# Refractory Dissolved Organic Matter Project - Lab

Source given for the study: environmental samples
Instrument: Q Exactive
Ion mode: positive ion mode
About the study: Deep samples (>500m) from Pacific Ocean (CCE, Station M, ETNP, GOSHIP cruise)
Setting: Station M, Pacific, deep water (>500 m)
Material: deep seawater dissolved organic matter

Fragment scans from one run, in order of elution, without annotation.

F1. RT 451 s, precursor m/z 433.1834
mass/charge | int
433.1807 | 100.00
373.1615 | 6.49
401.1608 | 6.43
355.1921 | 5.94
415.2135 | 4.62
341.1396 | 4.61
341.1763 | 4.38
355.1544 | 4.36
389.1926 | 4.30
327.1601 | 4.03
313.1446 | 3.98
295.1330 | 3.93
285.1490 | 3.77
373.2039 | 3.76
359.1831 | 3.56
359.1481 | 3.40
383.1841 | 3.21
337.1816 | 3.11
295.1647 | 2.90
401.1992 | 2.85
313.1811 | 2.75
337.1442 | 2.74
323.1644 | 2.73
345.1710 | 2.70
369.2000 | 2.69
309.1495 | 2.66
299.1333 | 2.58
327.1966 | 2.56

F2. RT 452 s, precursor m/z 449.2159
mass/charge | int
449.2187 | 100.00
225.1953 | 57.03
371.1821 | 11.46
417.1462 | 11.16
431.2076 | 10.97
357.1708 | 9.38
339.1591 | 9.28
311.1646 | 9.20
353.1761 | 8.71
343.1850 | 8.48
329.1759 | 8.39
343.1598 | 8.22
417.1945 | 7.97
371.1472 | 7.79
389.1559 | 7.60
405.1863 | 7.50
311.1284 | 7.49
389.2014 | 7.44
297.1490 | 7.43
329.1395 | 7.36
357.1326 | 6.48
283.1311 | 6.09
241.1218 | 5.86
229.1221 | 5.58
375.1781 | 5.49
315.1599 | 5.46
285.1470 | 5.42
325.1441 | 5.42

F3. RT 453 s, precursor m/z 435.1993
mass/charge | int
435.2044 | 100.00
357.1714 | 9.60
403.1746 | 8.91
343.1555 | 8.06
417.1880 | 6.99
375.1823 | 6.88
339.1606 | 5.89
329.1765 | 5.68
315.1603 | 5.53
325.1444 | 5.22
361.1616 | 5.21
297.1498 | 4.87
283.1328 | 4.53
301.1450 | 4.52
389.1963 | 4.23
311.1653 | 4.16
255.1374 | 4.09
385.1615 | 4.00
343.1177 | 3.93
329.1397 | 3.61
269.1155 | 3.58
315.1245 | 3.54
371.1850 | 3.45
287.1255 | 3.31
311.1295 | 3.24
391.1669 | 3.23
297.1149 | 3.20
325.1803 | 3.19

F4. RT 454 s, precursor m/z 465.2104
mass/charge | int
447.2015 | 100.00
433.1899 | 96.34
313.1447 | 89.13
355.1546 | 86.52
387.1788 | 85.28
345.1709 | 82.42
327.1603 | 79.25
257.1165 | 75.53
359.1518 | 72.24
405.1935 | 69.01
369.1715 | 67.70
415.1749 | 66.09
309.1490 | 65.28
341.1744 | 63.17
331.1545 | 62.98
285.1484 | 58.07
421.1840 | 56.86
373.1660 | 55.75
135.0804 | 54.13
123.0804 | 53.51
271.0950 | 52.61
153.0541 | 51.61
391.1780 | 51.15
299.1278 | 50.40
285.1120 | 50.37
269.1532 | 50.12
173.0954 | 49.78
313.1086 | 49.44

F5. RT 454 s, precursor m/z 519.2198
mass/charge | int
519.2219 | 100.00
487.1921 | 5.56
475.2362 | 5.43
501.2031 | 3.72
381.1712 | 2.20
163.0753 | 2.19
325.1453 | 2.15
123.0805 | 2.09
109.0644 | 2.06
273.1145 | 2.04
175.1115 | 1.98
297.1486 | 1.97
353.1765 | 1.97
135.0796 | 1.97
363.1987 | 1.88
457.2209 | 1.86
121.0642 | 1.84
367.1541 | 1.81
441.2324 | 1.80
423.2188 | 1.77
295.1337 | 1.75
351.1589 | 1.75
451.2160 | 1.74
365.1766 | 1.71
321.1472 | 1.70
195.1011 | 1.70
209.1147 | 1.69
217.0856 | 1.69

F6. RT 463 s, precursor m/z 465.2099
mass/charge | int
465.2162 | 100.00
433.1873 | 5.13
373.1629 | 4.18
355.1536 | 3.78
369.1667 | 3.63
447.1983 | 3.45
327.1568 | 3.38
387.1804 | 3.31
421.2249 | 3.23
313.1406 | 3.16
267.1366 | 2.75
205.0837 | 2.69
345.1704 | 2.66
299.1623 | 2.61
295.1313 | 2.58
337.1405 | 2.40
335.1836 | 2.36
191.1049 | 2.28
341.1358 | 2.25
391.1745 | 2.19
405.1532 | 2.17
323.1251 | 2.17
281.1505 | 2.17
229.1203 | 2.12
405.1923 | 2.04
177.0892 | 2.03
285.1461 | 2.03
419.2096 | 2.03

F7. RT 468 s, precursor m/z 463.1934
mass/charge | int
463.1900 | 100.00
431.1606 | 4.60
403.1721 | 3.82
445.2287 | 3.48
325.1435 | 3.26
385.1994 | 3.13
343.1530 | 2.97
353.1718 | 2.93
371.1849 | 2.85
431.2160 | 2.83
385.1638 | 2.81
371.1472 | 2.75
419.2005 | 2.69
339.1608 | 2.42
311.1280 | 2.35
413.1984 | 2.33
283.1329 | 2.31
357.1706 | 2.28
243.1379 | 2.22
353.1385 | 2.19
311.1649 | 2.16
445.1845 | 2.12
389.1617 | 2.01
245.1177 | 1.74
325.1804 | 1.73
297.1500 | 1.70
357.1344 | 1.69
321.1475 | 1.68

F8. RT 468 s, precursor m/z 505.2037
mass/charge | int
473.1704 | 100.00
461.2101 | 86.71
487.2437 | 70.51
427.2131 | 52.65
367.1547 | 50.97
487.1930 | 46.58
353.1742 | 38.53
381.1701 | 37.96
349.1808 | 37.85
325.1795 | 37.71
325.1434 | 36.85
311.1272 | 35.85
227.1069 | 35.82
165.0905 | 35.60
341.1719 | 35.45
445.2288 | 34.97
399.2169 | 34.43
353.1386 | 33.57
195.1012 | 33.51
429.1858 | 33.26
269.1181 | 33.20
271.1318 | 33.14
261.1110 | 33.06
229.1207 | 32.54
121.1003 | 31.66
179.0693 | 31.06
207.1003 | 30.83
395.1850 | 30.75

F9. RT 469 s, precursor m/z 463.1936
mass/charge | int
463.1902 | 100.00
431.1623 | 4.15
419.2036 | 3.96
403.1734 | 3.34
325.1446 | 3.30
445.2262 | 3.22
371.1837 | 3.15
385.1607 | 3.07
371.1488 | 2.96
385.2024 | 2.93
353.1757 | 2.75
445.1841 | 2.59
297.1490 | 2.53
343.1921 | 2.51
311.1273 | 2.44
357.1719 | 2.32
325.1808 | 2.21
283.1341 | 2.21
311.1650 | 2.17
431.2100 | 2.15
339.1600 | 2.13
367.1917 | 2.10
353.1389 | 2.04
343.1538 | 2.04
315.1599 | 2.01
269.1176 | 2.00
217.1226 | 1.99
339.1962 | 1.96

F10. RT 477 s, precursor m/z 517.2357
mass/charge | int
517.2380 | 100.00
500.1241 | 6.75
473.2075 | 5.63
499.2282 | 5.15
485.2256 | 5.04
485.1775 | 3.98
457.2239 | 3.23
203.1056 | 3.22
163.0745 | 3.19
393.2051 | 3.10
109.0643 | 2.85
283.1315 | 2.79
165.0901 | 2.78
177.0900 | 2.74
415.0357 | 2.68
173.0955 | 2.65
223.0944 | 2.64
243.1376 | 2.58
327.1568 | 2.58
149.0948 | 2.57
411.2174 | 2.57
379.1902 | 2.53
333.1834 | 2.48
323.1636 | 2.45
281.1528 | 2.44
185.1318 | 2.42
311.1252 | 2.39
441.1896 | 2.37

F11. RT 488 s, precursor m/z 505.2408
mass/charge | int
505.2360 | 100.00
473.1651 | 7.54
461.2078 | 6.36
395.1829 | 5.90
473.2296 | 5.85
487.2305 | 5.33
367.1869 | 4.97
381.2041 | 4.71
413.1971 | 4.46
409.1991 | 4.37
353.1733 | 4.29
443.2414 | 3.99
445.2214 | 3.89
123.0786 | 3.60
385.1979 | 3.53
201.0892 | 3.44
229.1217 | 3.39
349.1776 | 3.31
311.1636 | 3.24
281.1533 | 3.23
339.1573 | 3.22
109.0630 | 3.21
301.1415 | 3.16
141.0898 | 3.07
385.1613 | 3.07
189.0887 | 3.00
297.1461 | 2.97
241.1203 | 2.96

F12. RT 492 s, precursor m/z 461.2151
mass/charge | int
461.2206 | 100.00
429.1912 | 6.05
443.2003 | 4.93
323.1645 | 4.32
383.1840 | 4.25
369.1707 | 4.18
341.1747 | 3.56
417.2298 | 3.25
401.1941 | 3.16
355.1911 | 3.03
383.2214 | 2.99
351.1592 | 2.89
327.1598 | 2.85
355.1535 | 2.82
337.1807 | 2.74
387.1802 | 2.37
387.2178 | 2.37
271.1333 | 2.36
323.1288 | 2.20
309.1480 | 2.17
203.1063 | 2.14
351.1973 | 2.11
313.1434 | 2.08
281.1529 | 2.08
135.0797 | 2.05
411.1807 | 2.03
417.1866 | 2.03
341.1394 | 2.02

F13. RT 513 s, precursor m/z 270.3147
mass/charge | int
270.3142 | 100.00
251.0468 | 0.73

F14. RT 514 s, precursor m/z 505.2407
mass/charge | int
505.2372 | 100.00
487.2255 | 4.24
461.2138 | 4.00
395.1843 | 3.56
335.1615 | 3.22
473.2165 | 3.21
473.1769 | 2.89
259.1316 | 2.79
203.1052 | 2.78
445.2234 | 2.53
145.0993 | 2.52
297.1456 | 2.46
209.1158 | 2.41
231.1364 | 2.38
201.1262 | 2.26
257.1522 | 2.22
155.0689 | 2.18
431.2047 | 2.16
135.0788 | 2.15
163.1100 | 2.14
193.0849 | 2.13
245.1147 | 2.11
349.1794 | 2.11
275.1269 | 2.11
211.1469 | 2.11
363.1579 | 2.11
241.1211 | 2.09
147.0789 | 2.08

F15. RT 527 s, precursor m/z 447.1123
mass/charge | int
447.1130 | 100.00
432.0884 | 1.14
403.2067 | 1.05
415.1741 | 0.75
429.2269 | 0.74
369.2070 | 0.73
355.1928 | 0.62
387.1808 | 0.58
313.1435 | 0.55
415.2138 | 0.53
387.2176 | 0.51
327.1963 | 0.51
267.1373 | 0.51

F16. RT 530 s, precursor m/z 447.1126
mass/charge | int
447.1130 | 100.00
432.0902 | 0.76

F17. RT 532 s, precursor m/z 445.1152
mass/charge | int
445.1153 | 100.00
430.0872 | 0.94
385.2010 | 0.79
367.1912 | 0.68
353.1749 | 0.57

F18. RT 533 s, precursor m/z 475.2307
mass/charge | int
475.2371 | 100.00
443.2043 | 4.26
365.1740 | 4.05
401.1964 | 2.98
323.1644 | 2.95
457.2247 | 2.72
355.1907 | 2.64
229.1215 | 2.57
219.1014 | 2.54
397.2374 | 2.51
337.1798 | 2.50
397.1997 | 2.48
187.1105 | 2.46
383.1842 | 2.27
415.2085 | 2.27
351.1584 | 2.13
443.1638 | 2.12
221.1154 | 2.09
431.2426 | 2.06
255.1367 | 2.01
109.1007 | 2.01
167.0689 | 1.99
147.1158 | 1.95
295.1694 | 1.91
351.1945 | 1.86
177.0903 | 1.82
383.2237 | 1.80
173.0947 | 1.79

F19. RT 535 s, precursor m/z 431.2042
mass/charge | int
431.2010 | 100.00
387.2125 | 5.28
399.1758 | 4.69
371.1850 | 4.30
353.2107 | 3.29
311.1632 | 3.21
371.2163 | 3.18
399.2198 | 3.14
325.1785 | 2.77
413.2322 | 2.57
357.1699 | 2.55
339.1942 | 2.24
311.1251 | 2.20
353.1734 | 2.18
307.1688 | 2.11
385.2367 | 2.09
339.1577 | 2.09
325.2143 | 2.08
283.1317 | 2.08
381.2061 | 2.08
239.1419 | 2.01
385.2005 | 1.88
335.2000 | 1.85
217.1205 | 1.83
335.1653 | 1.77
395.2225 | 1.72
311.2003 | 1.68
297.1478 | 1.63

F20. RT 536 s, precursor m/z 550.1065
mass/charge | int
91.0568 | 100.00
532.0956 | 69.53
475.0016 | 34.91
114.0728 | 27.10
550.1147 | 14.36
493.0131 | 10.43
458.9703 | 8.45
73.0464 | 7.82
109.0671 | 5.28
491.0341 | 5.10
418.9946 | 4.51
106.9990 | 2.07

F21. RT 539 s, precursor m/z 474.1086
mass/charge | int
415.0351 | 100.00
344.9752 | 84.47
91.0568 | 26.27
474.1081 | 14.05
433.0459 | 12.81
367.9908 | 8.91
114.0728 | 6.87
362.9860 | 5.57
326.9631 | 4.04
458.0782 | 3.63
399.0049 | 2.64

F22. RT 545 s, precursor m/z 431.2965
mass/charge | int
431.2978 | 100.00
399.1754 | 9.65
371.1844 | 8.37
371.2167 | 5.93
353.2104 | 5.26
385.2357 | 5.11
311.1631 | 5.00
399.2167 | 4.87
413.2315 | 4.45
381.2061 | 4.44
339.1949 | 4.38
297.1475 | 4.37
387.2129 | 4.30
325.1796 | 4.20
353.1725 | 4.20
339.1600 | 3.97
293.1519 | 3.83
133.1000 | 3.81
357.1665 | 3.81
283.1662 | 3.80
349.1415 | 3.77
335.1993 | 3.76
325.2152 | 3.71
357.2053 | 3.65
95.0847 | 3.39
243.1369 | 3.35
271.1324 | 3.29
229.1204 | 3.25

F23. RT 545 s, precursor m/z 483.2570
mass/charge | int
483.2503 | 100.00
225.1087 | 32.15
281.1348 | 30.52
259.1523 | 5.99
226.1791 | 3.58
451.2108 | 2.55
465.2279 | 2.45
439.2434 | 2.04
123.0798 | 1.82
395.2243 | 1.82
437.2703 | 1.78
335.2011 | 1.71
255.1389 | 1.60
189.1111 | 1.58
135.0796 | 1.58
311.1671 | 1.51
264.2691 | 1.48
363.1593 | 1.47
153.0909 | 1.46
391.2243 | 1.42
423.2533 | 1.42
377.2113 | 1.36
161.0952 | 1.18
133.1010 | 1.15
151.0750 | 1.11
345.1849 | 1.11
309.1463 | 1.10
339.1935 | 1.08

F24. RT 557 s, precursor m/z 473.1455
mass/charge | int
473.1470 | 100.00
429.2275 | 1.03
353.2112 | 0.95
395.2218 | 0.91
381.2066 | 0.91
441.2298 | 0.88
413.2317 | 0.87
455.2419 | 0.85
107.0854 | 0.85
341.2140 | 0.84
175.1120 | 0.80
215.1070 | 0.79
231.1385 | 0.77
335.1615 | 0.70
458.1256 | 0.70
411.2577 | 0.69
363.2329 | 0.66
441.1846 | 0.66
135.1158 | 0.63
399.2187 | 0.54
149.0951 | 0.52
81.8923 | 0.51

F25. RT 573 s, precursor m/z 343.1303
mass/charge | int
343.1299 | 100.00
283.1696 | 4.29
325.1810 | 3.30
311.1641 | 2.31
269.1539 | 2.22
283.1333 | 1.80
265.1563 | 1.73
114.0905 | 1.67
297.1851 | 1.36
293.1544 | 1.29
311.1993 | 1.28
325.1444 | 1.25
325.2175 | 1.23
223.1104 | 1.22
283.2051 | 1.21
311.1281 | 1.12
283.0958 | 1.09
209.1319 | 1.06
251.1409 | 1.05
171.1167 | 0.90
237.0925 | 0.81
124.8464 | 0.78
269.1146 | 0.77
237.1612 | 0.75
269.1893 | 0.74
223.1469 | 0.74
74.9840 | 0.72
90.9478 | 0.69

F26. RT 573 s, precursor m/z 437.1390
mass/charge | int
409.1176 | 100.00
218.0586 | 90.92
432.1324 | 80.61
205.0512 | 57.29
297.0073 | 46.02
204.0441 | 40.49
210.1837 | 38.93
405.3459 | 35.43
227.2110 | 29.72
353.0719 | 26.93
414.1237 | 26.49
427.1285 | 23.51
285.0079 | 23.05
437.1372 | 21.66
219.0670 | 19.98
274.1235 | 18.97
232.0749 | 16.20
299.0235 | 14.64
311.0243 | 14.30
191.0364 | 13.00
273.1138 | 12.80
388.3193 | 12.28
335.1641 | 12.12
217.0504 | 11.64
221.0464 | 11.61
377.2089 | 10.82
325.0396 | 9.81
303.0219 | 9.63

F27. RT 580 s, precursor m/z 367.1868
mass/charge | int
367.1907 | 100.00
253.1404 | 3.33
199.0387 | 2.95
211.0930 | 2.71
285.1483 | 2.27
349.2169 | 2.27
293.1519 | 2.19
349.1797 | 2.10
159.1155 | 1.72
225.1088 | 1.63
339.2293 | 1.55
307.1326 | 1.48
289.1954 | 1.46
101.0250 | 1.15
361.7001 | 1.12
187.1105 | 1.11
173.1904 | 1.10
247.0956 | 1.08
107.0844 | 1.08
267.0608 | 1.05
215.1051 | 1.02
231.1358 | 1.00
105.0323 | 0.99
78.9868 | 0.98
84.9502 | 0.96
59.0243 | 0.89
60.0143 | 0.88

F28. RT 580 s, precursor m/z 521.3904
mass/charge | int
521.3839 | 100.00
403.2449 | 39.17
52.9468 | 8.97
489.2326 | 8.62
251.2770 | 8.52
344.4166 | 8.26
70.0918 | 7.99
247.2049 | 7.91
461.2631 | 7.87
179.8657 | 7.69
68.9507 | 7.56
229.1176 | 7.51
485.2531 | 7.47
94.9581 | 7.25

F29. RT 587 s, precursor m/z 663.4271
mass/charge | int
663.4262 | 100.00
278.1762 | 3.01
495.2689 | 2.69
264.7086 | 1.55
152.8471 | 1.51
485.1873 | 1.50
401.9278 | 1.50
87.0435 | 1.48
330.4050 | 1.45
87.9849 | 1.40
373.3932 | 1.37
300.1869 | 1.35
436.2890 | 1.34
295.0814 | 1.31
65.9203 | 1.31
293.0967 | 1.27
112.1026 | 1.23
166.8898 | 1.22
67.0310 | 1.16

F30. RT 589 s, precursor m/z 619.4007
mass/charge | int
619.4086 | 100.00
165.9086 | 6.82
311.1211 | 6.41
231.1397 | 6.29
172.1122 | 6.24
575.3168 | 6.18
215.8289 | 6.14
250.7291 | 6.08
319.8512 | 6.03
508.5769 | 6.01
408.1342 | 5.93
109.0278 | 5.91
462.1707 | 5.79
315.1596 | 5.77
219.2123 | 5.67
87.9215 | 5.63
83.0100 | 5.54
219.0101 | 5.54
440.9239 | 5.53
197.8304 | 5.52
368.3965 | 5.45
96.0454 | 5.42
113.9075 | 5.04

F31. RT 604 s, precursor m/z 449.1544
mass/charge | int
421.1327 | 100.00
426.1382 | 77.25
444.1487 | 76.71
449.1498 | 25.83
403.1210 | 21.22
383.0966 | 14.00
408.1270 | 13.61
133.0644 | 11.32
406.1143 | 4.56
365.0878 | 4.34
133.1002 | 3.41
204.0383 | 2.21
281.0959 | 2.12
101.1244 | 2.11

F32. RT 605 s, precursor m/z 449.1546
mass/charge | int
421.1326 | 100.00
133.0642 | 99.07
426.1379 | 66.36
444.1487 | 51.46
449.1508 | 23.36
403.1219 | 19.75
383.0956 | 11.81
408.1245 | 5.84
406.1103 | 4.43
365.0852 | 4.05
439.1426 | 3.34
368.0403 | 3.34
401.1069 | 3.27
381.0801 | 2.94
370.0370 | 2.64

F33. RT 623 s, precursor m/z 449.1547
mass/charge | int
421.1325 | 100.00
403.1225 | 33.74
426.1380 | 31.27
444.1489 | 20.68
383.0968 | 16.38
170.9621 | 11.58
210.9563 | 9.70
449.1599 | 6.78
393.0283 | 6.13
406.1106 | 6.09
177.0909 | 5.99
365.0340 | 4.90
149.0950 | 4.77
408.1314 | 4.16
367.1062 | 3.78
445.1688 | 3.75
284.1195 | 3.72
263.1425 | 3.68
273.0096 | 3.34
184.9410 | 3.29
431.0836 | 3.28
379.0897 | 2.93
204.0918 | 2.92
246.9928 | 2.81
312.1131 | 2.77
434.1600 | 2.76
375.0211 | 2.73
401.1090 | 2.61

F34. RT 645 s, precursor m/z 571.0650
mass/charge | int
435.0764 | 100.00
433.0782 | 96.29
350.2017 | 72.31
409.2147 | 57.47
335.1783 | 50.05
321.1624 | 36.11
491.1389 | 27.51
489.1405 | 26.42
353.1519 | 25.20
354.1594 | 22.12
322.1346 | 22.05
434.0811 | 20.47
273.0264 | 20.46
275.0244 | 19.90
463.1439 | 19.41
436.0798 | 19.30
198.9933 | 18.63
461.1459 | 18.43
351.2051 | 18.14
264.1500 | 17.81
196.9953 | 17.49
410.2191 | 16.55
336.1818 | 12.71
352.1451 | 12.01
237.0902 | 11.93
232.1237 | 11.29
277.1215 | 10.61
307.1465 | 9.45

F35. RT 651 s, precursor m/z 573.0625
mass/charge | int
435.0759 | 100.00
350.2013 | 43.75
409.2145 | 31.59
491.1384 | 29.03
335.1781 | 27.69
463.1436 | 24.18
237.0901 | 23.16
198.9930 | 23.07
321.1623 | 22.56
275.0241 | 17.49
322.1342 | 13.21
353.1519 | 13.21
264.1491 | 11.72
354.1595 | 11.52
277.1215 | 9.03
476.1150 | 8.80
431.1169 | 7.24
352.1449 | 6.71
375.0534 | 6.57
232.1237 | 6.09
163.1109 | 5.69
379.0857 | 5.37
307.1467 | 5.29
326.1648 | 4.97
238.9883 | 4.67
395.1979 | 4.53
363.1726 | 4.32
407.0808 | 4.11

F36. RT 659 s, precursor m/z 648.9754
mass/charge | int
512.9862 | 100.00
510.9875 | 49.83
428.1111 | 38.28
413.0883 | 38.23
343.0307 | 34.64
541.0536 | 32.03
487.1246 | 30.88
569.0483 | 27.91
431.0623 | 23.79
430.1127 | 20.36
196.9952 | 19.62
415.0847 | 19.29
489.1232 | 17.85
370.0927 | 17.79
345.0302 | 17.47
334.1695 | 16.91
567.0495 | 16.04
352.9342 | 15.37
539.0563 | 14.11
163.1109 | 13.33
349.1944 | 13.23
400.0457 | 12.30
433.0588 | 12.20
168.9640 | 12.05
208.9582 | 11.94
355.0682 | 11.85
399.0698 | 11.60
385.0579 | 10.74

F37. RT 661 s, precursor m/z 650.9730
mass/charge | int
345.0295 | 100.00
512.9865 | 86.47
489.1237 | 64.06
433.0613 | 56.93
198.9930 | 48.44
343.0302 | 47.58
415.0866 | 47.02
353.1850 | 46.07
514.9850 | 45.78
372.0895 | 44.04
541.0579 | 42.97
430.1104 | 33.89
385.0609 | 33.59
487.1261 | 32.23
431.0630 | 31.52
569.0471 | 31.05
357.0646 | 30.18
291.1710 | 27.64
196.9948 | 26.95
210.9557 | 25.32
170.9614 | 25.02
344.0630 | 24.68
334.1696 | 22.77
543.0507 | 22.53
163.1115 | 22.49
413.0881 | 21.88
432.0544 | 21.75
349.1942 | 21.41

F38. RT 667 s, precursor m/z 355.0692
mass/charge | int
91.0567 | 100.00
355.0699 | 87.99
285.0085 | 79.30
303.0190 | 57.28
114.0727 | 45.61
268.9772 | 38.82
286.9877 | 31.42
73.0461 | 7.89
304.9974 | 5.29
109.0673 | 3.97
339.0364 | 3.81
93.0360 | 3.17
326.0357 | 3.14
133.1032 | 2.68
310.0032 | 2.60
266.9991 | 2.04

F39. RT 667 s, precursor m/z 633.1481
mass/charge | int
266.1716 | 100.00
406.2912 | 85.74
250.1767 | 56.10
248.1611 | 53.76
633.1459 | 53.61
475.3488 | 8.19
390.2959 | 8.07
250.2117 | 3.23
168.9628 | 3.02
349.9959 | 2.94
294.1203 | 2.88
350.9371 | 2.85
230.9711 | 2.73
163.8903 | 2.72
274.8229 | 2.60
76.8773 | 2.49
391.6534 | 2.46
50.9673 | 2.42
119.8907 | 2.37
182.1147 | 2.31
170.9373 | 2.31

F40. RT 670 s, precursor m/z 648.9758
mass/charge | int
512.9858 | 100.00
510.9877 | 53.27
349.1932 | 48.68
237.0899 | 42.11
487.1241 | 32.35
428.1111 | 30.27
276.9030 | 29.17
264.1500 | 25.02
352.9342 | 20.56
277.1230 | 18.57
431.0619 | 18.35
413.0873 | 18.19
274.9053 | 17.52
334.1702 | 16.69
541.0539 | 16.43
489.1229 | 15.78
569.0451 | 14.99
430.1145 | 12.63
567.0497 | 11.34
350.9359 | 10.42
316.8986 | 10.37
320.1537 | 9.91
400.0450 | 9.77
432.0675 | 9.59
539.0533 | 8.91
399.0770 | 8.33
430.0591 | 7.97
433.0653 | 7.87

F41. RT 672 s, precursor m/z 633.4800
mass/charge | int
266.1714 | 100.00
491.3450 | 16.75
390.2979 | 9.82
154.9276 | 6.76
266.7922 | 6.48
271.1885 | 6.29
178.0518 | 6.28
334.3604 | 6.22
631.3289 | 6.19
218.1954 | 5.84
541.0237 | 5.79
294.7995 | 5.77
349.7821 | 5.76
89.9180 | 5.61
158.8875 | 5.55
379.8108 | 5.48
421.1399 | 5.42
355.0617 | 5.32
542.7300 | 5.28
84.0118 | 5.17
57.9677 | 4.84

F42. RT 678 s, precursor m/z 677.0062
mass/charge | int
541.0162 | 100.00
196.9951 | 81.45
515.1557 | 58.79
539.0167 | 46.17
459.0928 | 42.90
441.1193 | 36.60
370.0909 | 35.47
517.1544 | 35.38
427.1054 | 34.35
456.1409 | 32.98
569.0919 | 31.40
198.9930 | 30.91
343.0295 | 28.15
461.0909 | 26.61
372.0888 | 24.60
163.1111 | 19.69
210.9741 | 18.98
369.0854 | 18.23
383.0648 | 17.97
291.1740 | 17.81
428.0775 | 17.66
597.0880 | 16.58
458.1418 | 16.39
460.0993 | 15.98
362.2042 | 15.94
443.1233 | 15.37
236.9904 | 15.05
355.0727 | 14.71

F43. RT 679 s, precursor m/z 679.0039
mass/charge | int
541.0166 | 100.00
198.9929 | 94.04
517.1524 | 73.63
196.9948 | 53.12
461.0896 | 51.27
372.0888 | 46.88
543.0141 | 43.75
345.0289 | 39.92
443.1168 | 36.82
515.1550 | 35.38
569.0848 | 34.77
458.1435 | 33.13
385.0612 | 29.98
459.0919 | 28.69
291.1721 | 28.37
357.0654 | 23.97
370.0929 | 22.89
597.0803 | 21.59
460.0811 | 20.36
163.1104 | 19.01
429.1015 | 18.05
377.2238 | 17.99
304.1811 | 17.50
445.0602 | 16.99
571.0813 | 16.99
462.0995 | 16.47
371.0776 | 16.31
599.0759 | 16.15

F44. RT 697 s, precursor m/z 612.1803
mass/charge | int
357.0663 | 100.00
355.0683 | 58.79
239.0939 | 54.93
299.0604 | 41.02
91.0567 | 40.26
356.0688 | 38.65
301.0579 | 33.81
167.0546 | 30.10
241.0908 | 27.88
375.0770 | 19.78
420.9915 | 19.30
285.0081 | 18.98
300.0606 | 17.43
240.0944 | 17.35
114.0727 | 15.05
287.0092 | 13.71
303.0187 | 12.65
373.0778 | 11.91
221.0829 | 9.69
305.0180 | 9.39
268.9768 | 9.20
417.0332 | 9.12
149.0441 | 9.11
286.0080 | 8.29
374.0790 | 8.23
346.9727 | 8.20
169.0513 | 6.76
304.0183 | 6.57

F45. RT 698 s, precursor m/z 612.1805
mass/charge | int
357.0666 | 100.00
355.0687 | 58.94
239.0941 | 55.71
91.0568 | 37.82
299.0608 | 37.40
356.0694 | 36.65
301.0583 | 31.69
167.0549 | 28.22
241.0912 | 24.26
375.0768 | 20.48
420.9923 | 19.63
285.0086 | 18.38
240.0948 | 17.63
300.0613 | 17.44
287.0094 | 14.98
114.0728 | 14.20
303.0192 | 12.81
373.0787 | 10.81
417.0336 | 10.29
305.0185 | 10.23
149.0443 | 9.63
221.0835 | 9.37
268.9767 | 7.76
286.0087 | 7.57
374.0804 | 7.18
346.9729 | 7.14
270.9743 | 6.56
418.9944 | 5.74

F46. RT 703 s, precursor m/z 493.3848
mass/charge | int
493.3875 | 100.00
433.3643 | 27.22
210.1841 | 5.83
261.9837 | 3.88
381.2636 | 3.83
306.8631 | 3.48
291.7931 | 3.32
80.0184 | 3.13
396.9853 | 3.12
93.9983 | 3.08
152.0267 | 3.07
153.1018 | 3.05
405.0663 | 3.03
128.8432 | 3.01

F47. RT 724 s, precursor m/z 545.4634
mass/charge | int
231.2416 | 100.00
328.6934 | 99.89
325.1859 | 90.55
80.9901 | 89.40
158.9085 | 88.91
83.9380 | 88.69
438.1628 | 88.37
422.1196 | 87.82
474.4409 | 85.80
222.0783 | 85.69
362.9636 | 85.53
158.8943 | 80.56
158.9230 | 78.97
313.7091 | 78.48
441.9956 | 78.04

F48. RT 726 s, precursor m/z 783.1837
mass/charge | int
783.1825 | 100.00
292.8964 | 1.50
62.0015 | 1.33
629.5042 | 1.31
102.8478 | 1.29
657.1651 | 1.29
245.1821 | 1.28
197.8434 | 1.25
291.8221 | 1.23
464.8835 | 1.23
526.2783 | 1.23
300.8372 | 1.23
147.8186 | 1.14
57.0338 | 1.13
61.0681 | 1.13

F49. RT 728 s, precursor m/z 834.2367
mass/charge | int
299.0606 | 100.00
239.0941 | 87.40
355.0686 | 66.94
167.0547 | 56.05
357.0667 | 52.29
359.0269 | 41.63
356.0690 | 40.06
301.0584 | 37.55
300.0611 | 36.65
225.0420 | 29.49
361.0251 | 28.61
91.0568 | 26.76
240.0944 | 22.66
241.0909 | 22.28
285.0085 | 20.94
360.0282 | 20.94
149.0443 | 17.46
373.0787 | 16.66
303.0192 | 14.89
344.9745 | 13.01
114.0726 | 12.63
375.0769 | 11.90
221.0836 | 11.87
417.0348 | 9.66
415.0348 | 8.90
286.0092 | 8.28
346.9725 | 8.14
374.0796 | 8.10

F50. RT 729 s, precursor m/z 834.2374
mass/charge | int
299.0605 | 100.00
239.0939 | 88.48
355.0685 | 82.03
357.0662 | 58.25
167.0547 | 54.05
359.0268 | 43.55
301.0579 | 41.24
356.0689 | 39.65
300.0609 | 34.35
361.0244 | 29.35
225.0419 | 26.86
91.0567 | 26.44
240.0945 | 22.57
360.0273 | 21.26
241.0909 | 20.80
285.0084 | 19.18
149.0440 | 16.72
373.0795 | 16.15
114.0726 | 14.29
221.0832 | 13.32
344.9747 | 13.07
303.0184 | 12.94
417.0330 | 11.61
375.0769 | 11.25
415.0345 | 10.99
346.9727 | 9.19
374.0794 | 9.00
268.9771 | 8.70

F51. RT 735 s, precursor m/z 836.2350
mass/charge | int
357.0663 | 100.00
239.0940 | 91.46
299.0602 | 89.45
301.0583 | 76.76
167.0547 | 62.94
300.0611 | 58.15
361.0243 | 54.20
241.0906 | 49.27
355.0682 | 48.63
356.0695 | 43.53
240.0946 | 41.21
358.0664 | 36.43
91.0567 | 30.96
225.0419 | 24.85
360.0274 | 24.76
302.0589 | 24.74
359.0663 | 23.06
359.0331 | 22.73
149.0443 | 21.13
168.0549 | 19.84
169.0509 | 19.57
375.0748 | 19.49
362.0241 | 16.97
227.0399 | 16.85
417.0319 | 16.61
285.0077 | 16.46
363.0193 | 15.60
346.9758 | 15.01
